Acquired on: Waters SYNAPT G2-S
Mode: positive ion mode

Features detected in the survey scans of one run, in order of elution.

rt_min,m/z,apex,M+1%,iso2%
12.24,495.438,2.0e2,-,-
12.24,174.091,1.8e2,-,-
12.24,369.295,1.8e2,-,-
12.24,536.164,1.7e2,-,-
12.32,199.180,1.3e3,-,-
12.32,393.294,4.0e2,-,-
12.32,229.105,3.9e2,-,-
12.32,273.130,3.9e2,-,-
12.32,150.092,3.8e2,-,-
12.32,775.616,3.5e2,-,-
12.32,796.705,3.4e2,-,-
12.32,841.662,3.3e2,-,-
12.32,840.709,3.0e2,-,-
12.32,327.250,2.9e2,-,-
12.32,263.162,2.6e2,-,-
12.32,181.096,2.4e2,-,-
12.32,789.627,2.1e2,-,-
12.32,252.196,2.1e2,-,-
12.38,187.126,9.8e2,-,-
12.38,844.709,9.7e2,-,-
12.38,136.022,5.6e2,-,-
12.38,768.699,5.0e2,-,-
12.38,307.184,4.5e2,-,-
12.38,740.669,4.3e2,-,-
12.38,797.619,3.1e2,-,-
12.38,307.152,2.8e2,-,-
12.38,767.655,2.2e2,-,-
12.38,199.095,2.0e2,-,-
12.46,843.694,9.7e2,-,-
12.46,846.727,5.5e2,-,-
12.46,308.206,4.9e2,-,-
12.46,712.641,4.4e2,-,-
12.46,839.750,4.0e2,-,-
12.46,192.138,3.3e2,-,-
12.46,228.231,3.0e2,-,-
12.46,123.100,2.7e2,-,-
12.46,257.098,2.5e2,-,-
12.46,148.113,2.4e2,-,-
12.46,351.254,2.4e2,-,-
12.46,289.125,2.4e2,-,-
12.46,163.122,2.3e2,-,-
12.46,153.102,2.2e2,-,-
12.46,766.650,2.1e2,-,-
12.46,834.752,2.0e2,-,-
12.46,295.187,2.0e2,-,-
12.46,188.118,1.7e2,-,-
12.51,771.605,6.2e2,66,-
12.51,280.096,4.8e2,-,-
12.51,293.206,3.9e2,-,-
12.51,673.617,3.6e2,-,-
12.51,835.681,3.5e2,67,-
12.51,179.119,3.5e2,-,-
12.51,760.220,2.6e2,-,-
12.51,231.141,2.6e2,-,-
12.51,758.213,2.5e2,-,-
12.51,152.062,2.1e2,-,-
12.51,217.120,1.8e2,-,-
12.57,109.076,7.1e2,-,-
12.57,138.092,5.8e2,-,-
12.57,847.736,5.4e2,-,-
12.57,399.249,4.1e2,-,-
12.57,780.708,4.0e2,-,-
12.57,840.638,3.8e2,-,-
12.57,184.112,2.9e2,-,-
12.57,277.140,2.6e2,-,-
12.57,180.067,2.6e2,-,-
12.57,338.110,2.4e2,-,-
12.57,241.105,2.1e2,-,-
12.57,797.713,1.5e2,-,-
12.65,820.726,1.1e3,-,-
12.65,125.091,8.5e2,-,-
12.65,615.502,6.3e2,-,-
12.65,150.103,5.6e2,-,-
12.65,125.108,5.2e2,-,-
12.65,547.471,4.4e2,-,-
12.65,429.318,3.7e2,-,-
12.65,810.713,3.6e2,76,-
12.65,259.152,2.8e2,-,-
12.65,175.124,1.8e2,-,-
12.70,601.517,1.4e3,-,-
12.70,603.532,8.1e2,-,-
12.70,121.040,5.7e2,-,-
12.70,847.745,5.6e2,-,-
12.70,136.076,3.3e2,-,-
12.70,172.152,3.0e2,-,-
12.70,263.162,2.5e2,-,-
12.70,825.732,2.3e2,-,-
12.70,167.092,2.3e2,-,-
12.70,271.113,2.1e2,-,-
12.70,782.693,2.1e2,-,-
12.78,842.695,7.3e2,-,-
12.78,745.588,5.8e2,-,-
12.78,799.679,5.1e2,-,-
12.78,136.062,3.6e2,-,-
12.78,152.082,3.1e2,-,-
12.78,550.625,2.8e2,-,-
12.78,277.178,2.6e2,-,-
12.78,228.269,2.5e2,-,-
12.78,277.104,2.5e2,-,-
12.84,577.517,1.5e3,44,-
12.84,138.103,9.0e2,-,-
12.84,354.284,8.2e2,-,-
12.84,599.502,6.0e2,-,-
12.84,176.118,4.1e2,-,-
12.84,839.631,3.5e2,-,-
12.84,151.087,3.3e2,-,-
12.84,755.687,2.9e2,-,-
12.84,259.114,2.7e2,-,-
12.84,689.531,2.5e2,-,-
12.84,787.675,2.4e2,-,-
12.84,269.137,2.0e2,-,-
12.84,622.488,1.8e2,-,-
12.92,617.512,1.7e3,49,-
12.92,767.692,1.6e3,-,-
12.92,591.497,1.0e3,45,-
12.92,218.109,6.7e2,-,-
12.92,576.505,6.5e2,-,-
12.92,164.106,4.1e2,-,-
12.92,107.061,4.0e2,-,-
12.92,273.130,3.7e2,-,-
12.92,830.730,2.9e2,-,-
12.92,343.169,2.8e2,-,-
12.92,783.685,2.5e2,-,-
12.92,281.172,1.8e2,-,-
12.92,704.550,1.7e2,-,-
12.98,207.123,4.8e2,-,-
12.98,849.738,3.8e2,-,-
12.98,810.721,3.6e2,-,-
12.98,172.112,2.9e2,-,-
12.98,495.439,2.9e2,-,-
12.98,836.726,2.9e2,-,-
12.98,795.716,2.8e2,-,-
12.98,574.491,2.4e2,-,-
12.98,180.102,1.5e2,-,-
13.03,603.540,4.9e2,-,-
13.03,820.716,4.5e2,-,-
13.03,589.480,4.3e2,-,-
13.03,623.501,3.6e2,-,-
13.03,796.706,2.7e2,-,-
13.03,188.118,2.7e2,-,-
13.03,153.114,2.6e2,-,-
13.03,797.700,2.5e2,-,-
13.03,149.023,2.3e2,-,-
13.03,139.050,2.1e2,-,-
13.03,167.082,2.1e2,-,-
13.03,579.527,2.0e2,-,-
13.11,165.113,1.1e3,-,-
13.11,615.498,7.5e2,36,-
13.11,144.081,5.2e2,-,-
13.11,838.746,4.7e2,-,-
13.11,768.692,4.3e2,-,-
13.11,165.048,2.9e2,-,-
13.11,200.183,2.3e2,-,-
13.17,247.166,8.3e2,-,-
13.17,216.125,4.1e2,-,-
13.17,848.727,4.0e2,-,-
13.17,249.146,3.2e2,-,-
13.25,107.967,1.9e3,-,-
13.25,773.650,1.7e3,-,-
13.25,843.704,1.6e3,-,-
13.25,213.111,1.6e3,-,-
13.25,785.659,1.6e3,-,-
13.25,815.672,1.5e3,-,-
13.25,148.087,1.5e3,-,-
13.25,829.685,1.3e3,68,-
13.25,841.684,1.1e3,-,-
13.25,421.229,1.1e3,-,-
13.25,787.643,1.0e3,-,-
13.25,213.146,9.0e2,-,-
13.25,341.266,8.1e2,-,-
13.25,387.135,8.1e2,-,-
13.25,809.661,7.0e2,-,-
13.25,293.172,6.2e2,-,-
13.25,813.690,5.7e2,-,-
13.25,317.134,5.6e2,-,-
13.25,355.282,5.1e2,-,-
13.25,711.626,4.9e2,-,-
13.31,271.166,2.0e3,-,-
13.31,184.888,1.4e3,-,-
13.31,827.671,9.7e2,-,-
13.31,682.794,4.9e2,-,-
13.31,290.075,4.2e2,-,-
13.45,133.064,1.1e3,-,-
13.45,137.964,9.7e2,-,-
13.45,197.917,6.9e2,-,-
13.45,134.942,5.5e2,-,-
13.50,108.962,1.9e3,-,-
13.50,111.969,1.8e3,-,-
13.64,679.459,1.7e3,-,-
13.64,489.282,1.2e3,-,-
13.64,489.080,7.3e2,-,-
13.64,239.957,6.4e2,-,-
13.64,104.009,5.5e2,-,-
13.64,139.964,3.8e2,-,-
13.72,792.366,1.2e3,-,-
13.72,387.069,1.1e3,-,-
13.72,679.597,9.9e2,-,-
13.72,341.408,8.0e2,-,-
13.72,464.282,5.1e2,-,-
13.78,426.257,1.9e3,-,-
13.78,792.535,1.6e3,54,-
13.78,426.507,1.4e3,-,-
13.78,395.851,8.8e2,-,-
13.78,387.238,8.2e2,-,-
13.78,456.078,6.5e2,-,-
13.78,301.075,4.6e2,-,-
13.78,554.305,3.4e2,-,-
13.86,461.924,1.1e3,-,-
13.86,172.977,9.5e2,-,-
13.86,464.083,8.9e2,-,-
13.86,462.091,6.3e2,-,-
13.86,219.899,6.1e2,-,-
13.86,251.904,5.8e2,-,-
13.86,258.886,4.8e2,-,-
13.86,192.938,4.3e2,-,-
13.86,329.845,3.5e2,-,-
13.92,209.939,1.6e3,-,-
13.92,142.966,1.2e3,-,-
13.92,131.951,8.9e2,-,-
13.92,247.893,7.4e2,-,-
13.92,554.109,6.5e2,-,-
13.92,101.940,6.0e2,-,-
13.92,392.815,5.5e2,-,-
13.92,188.938,5.4e2,-,-
13.92,210.939,4.2e2,-,-
13.92,396.792,3.4e2,-,-
13.97,150.915,8.4e2,-,-
13.97,124.956,7.8e2,-,-
13.97,109.970,2.7e2,-,-
14.05,196.913,8.3e2,-,-
14.05,313.881,4.9e2,-,-
14.05,135.992,4.5e2,-,-
14.05,168.919,3.9e2,-,-
14.05,165.922,3.3e2,-,-
14.05,445.805,2.6e2,-,-
14.05,335.865,2.4e2,-,-
14.11,266.915,5.3e2,-,-
14.11,290.857,5.0e2,-,-
14.11,234.863,3.2e2,-,-
14.19,159.957,9.8e2,-,-
14.19,250.954,5.1e2,-,-
14.19,367.826,3.4e2,-,-
14.32,218.968,2.4e2,-,-
14.32,385.845,2.4e2,-,-
14.38,251.899,3.5e2,-,-
14.38,185.116,2.0e2,-,-
14.44,207.936,1.6e2,-,-
14.51,369.834,2.9e2,-,-
14.51,385.836,2.6e2,-,-
14.57,185.885,1.8e2,-,-
14.65,228.890,2.4e2,-,-
